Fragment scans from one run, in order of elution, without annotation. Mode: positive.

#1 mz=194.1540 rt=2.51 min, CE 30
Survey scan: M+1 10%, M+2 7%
1. 98.060(2)
2. 135.044(6)
3. 194.154(100)

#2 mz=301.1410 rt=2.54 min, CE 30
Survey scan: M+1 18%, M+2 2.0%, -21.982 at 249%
1. 301.141(100)

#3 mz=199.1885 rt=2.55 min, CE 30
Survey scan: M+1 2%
1. 74.096(2)
2. 80.948(2)
3. 199.189(100)

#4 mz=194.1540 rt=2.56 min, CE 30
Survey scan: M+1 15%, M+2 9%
1. 98.060(2)
2. 104.070(1)
3. 135.044(6)
4. 194.154(100)

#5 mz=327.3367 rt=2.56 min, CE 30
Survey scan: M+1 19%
1. 80.948(94)
2. 87.679(61)
3. 138.947(58)
4. 199.347(61)
5. 216.660(100)
6. 216.679(83)

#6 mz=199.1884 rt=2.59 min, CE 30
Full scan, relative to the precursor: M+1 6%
1. 74.096(2)
2. 80.948(2)
3. 82.945(1)
4. 100.076(1)
5. 199.189(100)

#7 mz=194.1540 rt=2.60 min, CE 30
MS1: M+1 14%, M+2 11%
1. 98.060(1)
2. 135.044(6)
3. 194.154(100)

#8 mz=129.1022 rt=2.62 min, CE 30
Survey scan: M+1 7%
1. 111.092(29)
2. 129.102(100)

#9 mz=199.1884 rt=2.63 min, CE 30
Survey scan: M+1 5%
1. 74.096(2)
2. 80.948(2)
3. 82.945(1)
4. 83.086(1)
5. 100.076(1)
6. 199.189(100)

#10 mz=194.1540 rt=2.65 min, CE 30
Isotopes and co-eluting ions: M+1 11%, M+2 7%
1. 98.060(1)
2. 135.044(6)
3. 194.154(100)

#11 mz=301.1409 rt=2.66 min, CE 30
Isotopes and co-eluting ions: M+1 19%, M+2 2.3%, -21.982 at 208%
1. 219.019(1)
2. 301.141(100)

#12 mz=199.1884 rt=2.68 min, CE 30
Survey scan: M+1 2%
1. 74.096(2)
2. 80.948(2)
3. 100.075(1)
4. 199.189(100)

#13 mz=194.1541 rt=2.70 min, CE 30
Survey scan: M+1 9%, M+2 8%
1. 98.060(2)
2. 135.044(6)
3. 194.154(100)

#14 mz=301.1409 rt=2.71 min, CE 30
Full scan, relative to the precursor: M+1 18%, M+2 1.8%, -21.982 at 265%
1. 215.537(2)
2. 301.141(100)

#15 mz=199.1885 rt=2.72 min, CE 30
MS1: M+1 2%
1. 74.096(2)
2. 80.948(2)
3. 82.945(1)
4. 100.076(1)
5. 199.189(100)

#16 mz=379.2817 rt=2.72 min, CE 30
1. 80.948(2)
2. 82.957(1)
3. 117.002(1)
4. 265.184(1)
5. 379.281(100)

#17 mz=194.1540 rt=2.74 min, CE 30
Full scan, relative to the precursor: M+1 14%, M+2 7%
1. 98.060(1)
2. 104.070(1)
3. 135.044(6)
4. 194.154(100)

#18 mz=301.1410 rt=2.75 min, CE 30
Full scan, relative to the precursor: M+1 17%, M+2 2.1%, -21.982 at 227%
1. 216.808(2)
2. 301.141(100)

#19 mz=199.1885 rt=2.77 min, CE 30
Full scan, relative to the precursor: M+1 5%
1. 74.096(2)
2. 80.948(2)
3. 82.945(1)
4. 199.189(100)

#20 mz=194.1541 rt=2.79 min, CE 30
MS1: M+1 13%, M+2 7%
1. 98.060(1)
2. 135.044(6)
3. 194.154(100)

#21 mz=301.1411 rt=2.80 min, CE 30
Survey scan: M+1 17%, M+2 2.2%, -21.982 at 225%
1. 216.816(1)
2. 301.141(100)

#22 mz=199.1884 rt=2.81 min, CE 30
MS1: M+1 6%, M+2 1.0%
1. 74.096(2)
2. 80.948(2)
3. 82.945(1)
4. 100.076(1)
5. 199.189(100)

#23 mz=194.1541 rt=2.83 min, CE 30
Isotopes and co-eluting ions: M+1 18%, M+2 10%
1. 98.060(2)
2. 135.044(6)
3. 194.154(100)

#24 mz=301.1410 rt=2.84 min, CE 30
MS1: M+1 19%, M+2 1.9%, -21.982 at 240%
1. 214.210(3)
2. 301.141(100)

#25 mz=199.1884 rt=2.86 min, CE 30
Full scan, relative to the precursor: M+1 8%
1. 74.096(3)
2. 80.948(2)
3. 82.945(1)
4. 100.076(1)
5. 199.189(100)

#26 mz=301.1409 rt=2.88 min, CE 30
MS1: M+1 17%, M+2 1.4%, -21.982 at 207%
1. 218.143(1)
2. 301.141(100)

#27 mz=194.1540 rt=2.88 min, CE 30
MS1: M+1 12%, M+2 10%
1. 98.060(2)
2. 135.044(6)
3. 194.154(100)

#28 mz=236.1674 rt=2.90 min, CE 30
1. 104.071(100)
2. 133.104(14)
3. 135.084(5)
4. 141.000(13)
5. 171.119(22)
6. 203.253(3)
7. 214.057(24)
8. 219.047(42)
9. 236.168(44)

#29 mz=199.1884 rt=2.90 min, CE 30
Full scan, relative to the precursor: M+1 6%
1. 74.096(2)
2. 80.948(2)
3. 82.945(1)
4. 100.075(1)
5. 199.189(100)

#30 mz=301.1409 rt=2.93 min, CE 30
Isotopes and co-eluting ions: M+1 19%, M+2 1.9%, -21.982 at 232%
1. 216.821(2)
2. 301.141(100)

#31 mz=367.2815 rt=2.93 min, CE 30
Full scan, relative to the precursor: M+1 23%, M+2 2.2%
1. 88.112(2)
2. 367.281(100)

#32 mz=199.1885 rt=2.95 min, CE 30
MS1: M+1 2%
1. 74.096(2)
2. 100.076(1)
3. 199.189(100)

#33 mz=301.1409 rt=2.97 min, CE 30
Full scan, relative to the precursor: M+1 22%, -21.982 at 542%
1. 219.028(1)
2. 301.141(100)

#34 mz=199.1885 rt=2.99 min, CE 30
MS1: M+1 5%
1. 74.096(2)
2. 80.948(2)
3. 82.945(1)
4. 100.076(1)
5. 199.189(100)

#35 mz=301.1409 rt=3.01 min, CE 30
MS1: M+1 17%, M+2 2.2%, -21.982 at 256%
1. 301.141(100)

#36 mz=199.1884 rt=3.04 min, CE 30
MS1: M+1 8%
1. 74.096(2)
2. 80.948(3)
3. 82.945(1)
4. 199.189(100)

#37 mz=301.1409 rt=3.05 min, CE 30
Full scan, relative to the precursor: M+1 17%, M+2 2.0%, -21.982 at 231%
1. 214.806(2)
2. 301.141(100)

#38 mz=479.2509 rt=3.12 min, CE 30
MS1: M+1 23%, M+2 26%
1. 80.948(100)
2. 88.112(4)
3. 421.292(10)

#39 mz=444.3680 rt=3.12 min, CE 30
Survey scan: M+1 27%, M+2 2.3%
1. 73.646(80)
2. 122.877(100)
3. 208.528(87)
4. 213.876(97)

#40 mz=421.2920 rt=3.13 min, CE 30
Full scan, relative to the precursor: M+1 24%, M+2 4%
1. 339.290(2)
2. 421.292(100)

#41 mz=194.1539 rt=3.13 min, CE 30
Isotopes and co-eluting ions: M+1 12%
1. 98.060(2)
2. 104.071(1)
3. 129.073(1)
4. 135.044(5)
5. 194.154(100)

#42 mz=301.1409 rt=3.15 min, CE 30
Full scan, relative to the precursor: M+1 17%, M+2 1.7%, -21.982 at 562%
1. 301.141(100)

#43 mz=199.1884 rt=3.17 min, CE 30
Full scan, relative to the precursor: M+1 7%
1. 74.096(2)
2. 80.948(2)
3. 82.945(1)
4. 199.188(100)

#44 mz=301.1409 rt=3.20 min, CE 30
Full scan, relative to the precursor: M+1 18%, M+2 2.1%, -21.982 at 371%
1. 218.136(1)
2. 301.141(100)

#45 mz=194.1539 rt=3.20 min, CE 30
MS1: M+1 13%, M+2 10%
1. 98.060(1)
2. 104.070(1)
3. 135.044(5)
4. 194.154(100)

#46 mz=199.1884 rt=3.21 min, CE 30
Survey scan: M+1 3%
1. 74.096(2)
2. 80.948(3)
3. 82.945(1)
4. 100.076(1)
5. 199.189(100)

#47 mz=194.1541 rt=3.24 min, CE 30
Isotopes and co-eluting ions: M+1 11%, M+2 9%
1. 98.060(1)
2. 135.044(5)
3. 194.154(100)

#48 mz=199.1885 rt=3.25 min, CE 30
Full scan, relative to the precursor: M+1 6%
1. 74.096(2)
2. 80.948(3)
3. 82.945(1)
4. 100.076(1)
5. 199.189(100)

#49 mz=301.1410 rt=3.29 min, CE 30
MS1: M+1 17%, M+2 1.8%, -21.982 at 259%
1. 213.502(3)
2. 301.141(100)

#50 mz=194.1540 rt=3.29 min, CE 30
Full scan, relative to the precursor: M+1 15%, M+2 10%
1. 98.060(1)
2. 135.044(5)
3. 194.154(100)

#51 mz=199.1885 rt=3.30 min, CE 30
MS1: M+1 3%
1. 74.096(2)
2. 80.948(3)
3. 82.945(1)
4. 100.076(1)
5. 199.189(100)

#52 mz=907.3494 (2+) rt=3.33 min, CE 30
1. 100.812(4)
2. 100.820(1)
3. 119.085(1)
4. 226.824(1)
5. 226.853(1)
6. 515.195(2)
7. 890.391(1)
8. 907.348(100)
9. 909.355(1)

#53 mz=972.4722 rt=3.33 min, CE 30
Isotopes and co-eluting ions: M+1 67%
1. 88.112(100)

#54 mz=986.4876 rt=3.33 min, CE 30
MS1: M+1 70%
1. 85.101(2)
2. 102.128(100)

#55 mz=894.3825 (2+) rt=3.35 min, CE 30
1. 83.049(5)
2. 91.054(29)
3. 119.086(88)
4. 120.089(7)
5. 377.054(8)
6. 571.165(10)
7. 649.212(16)
8. 650.216(5)
9. 689.242(22)
10. 690.245(8)
11. 729.270(6)
12. 767.290(28)
13. 768.295(12)
14. 807.321(20)
15. 808.324(12)
16. 885.367(100)
17. 886.371(59)
18. 887.375(7)

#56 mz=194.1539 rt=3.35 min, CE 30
1. 98.060(1)
2. 135.044(5)
3. 194.154(100)

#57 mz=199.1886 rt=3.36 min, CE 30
1. 74.096(2)
2. 100.075(1)
3. 199.189(100)

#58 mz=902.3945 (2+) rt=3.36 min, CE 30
1. 83.049(3)
2. 91.054(12)
3. 98.370(3)
4. 98.377(1)
5. 119.086(42)
6. 304.204(2)
7. 377.055(4)
8. 531.131(1)
9. 571.162(6)
10. 611.192(2)
11. 649.210(8)
12. 689.241(14)
13. 729.284(5)
14. 767.288(18)
15. 807.321(14)
16. 885.367(100)
17. 885.538(2)
18. 886.369(1)

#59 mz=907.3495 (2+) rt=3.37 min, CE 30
1. 100.812(4)
2. 100.821(1)
3. 226.825(1)
4. 226.852(1)
5. 515.195(1)
6. 907.349(100)

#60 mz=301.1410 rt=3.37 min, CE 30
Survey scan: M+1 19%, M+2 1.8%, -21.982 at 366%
1. 214.776(2)
2. 301.141(100)

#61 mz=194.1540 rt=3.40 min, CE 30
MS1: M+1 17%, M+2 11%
1. 98.060(2)
2. 135.044(5)
3. 194.154(100)

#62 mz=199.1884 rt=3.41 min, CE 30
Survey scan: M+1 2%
1. 74.096(2)
2. 80.948(1)
3. 100.076(1)
4. 199.189(100)

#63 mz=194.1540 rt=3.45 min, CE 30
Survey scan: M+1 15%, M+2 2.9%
1. 98.060(1)
2. 104.070(1)
3. 135.044(4)
4. 194.154(100)

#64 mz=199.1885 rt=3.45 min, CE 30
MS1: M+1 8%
1. 74.096(2)
2. 80.948(3)
3. 82.945(1)
4. 199.189(100)

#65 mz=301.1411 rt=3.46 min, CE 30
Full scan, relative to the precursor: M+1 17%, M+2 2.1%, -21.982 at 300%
1. 214.793(2)
2. 301.141(100)

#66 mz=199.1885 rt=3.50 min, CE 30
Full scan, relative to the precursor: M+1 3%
1. 74.096(2)
2. 80.948(2)
3. 82.945(2)
4. 100.076(1)
5. 199.189(100)

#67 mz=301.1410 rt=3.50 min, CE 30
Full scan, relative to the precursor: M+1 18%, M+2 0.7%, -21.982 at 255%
1. 301.141(100)

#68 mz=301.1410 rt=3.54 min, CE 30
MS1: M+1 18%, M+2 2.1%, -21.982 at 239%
1. 218.147(1)
2. 301.141(100)

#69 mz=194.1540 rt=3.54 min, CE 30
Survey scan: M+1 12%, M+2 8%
1. 84.044(1)
2. 98.060(2)
3. 135.044(5)
4. 194.154(100)

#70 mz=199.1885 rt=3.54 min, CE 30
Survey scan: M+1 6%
1. 74.096(2)
2. 80.948(2)
3. 82.945(1)
4. 100.076(1)
5. 199.189(100)

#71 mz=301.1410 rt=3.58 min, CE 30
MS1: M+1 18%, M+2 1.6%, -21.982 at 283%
1. 214.979(1)
2. 301.141(100)

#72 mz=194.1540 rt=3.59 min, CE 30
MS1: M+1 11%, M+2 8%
1. 98.060(1)
2. 135.044(5)
3. 194.154(100)

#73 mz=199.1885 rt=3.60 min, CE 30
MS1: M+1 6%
1. 74.096(2)
2. 80.948(2)
3. 82.945(1)
4. 100.075(1)
5. 199.189(100)

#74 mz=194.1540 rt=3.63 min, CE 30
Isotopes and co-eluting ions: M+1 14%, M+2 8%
1. 98.060(2)
2. 104.071(1)
3. 135.044(6)
4. 194.154(100)

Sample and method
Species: Homo sapiens
Acquired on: Thermo Q Exactive HF hybrid Orbitrap
Study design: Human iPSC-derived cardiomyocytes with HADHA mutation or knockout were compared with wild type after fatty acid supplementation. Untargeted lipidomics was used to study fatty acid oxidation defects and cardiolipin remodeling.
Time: 6 days
Mass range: lowmz
Genotype: HADHA knockout
Treatment: fatty acid supplementation
Material: iPSC-derived cardiomyocytes
Method: reversed phase C18, positive mode
Project: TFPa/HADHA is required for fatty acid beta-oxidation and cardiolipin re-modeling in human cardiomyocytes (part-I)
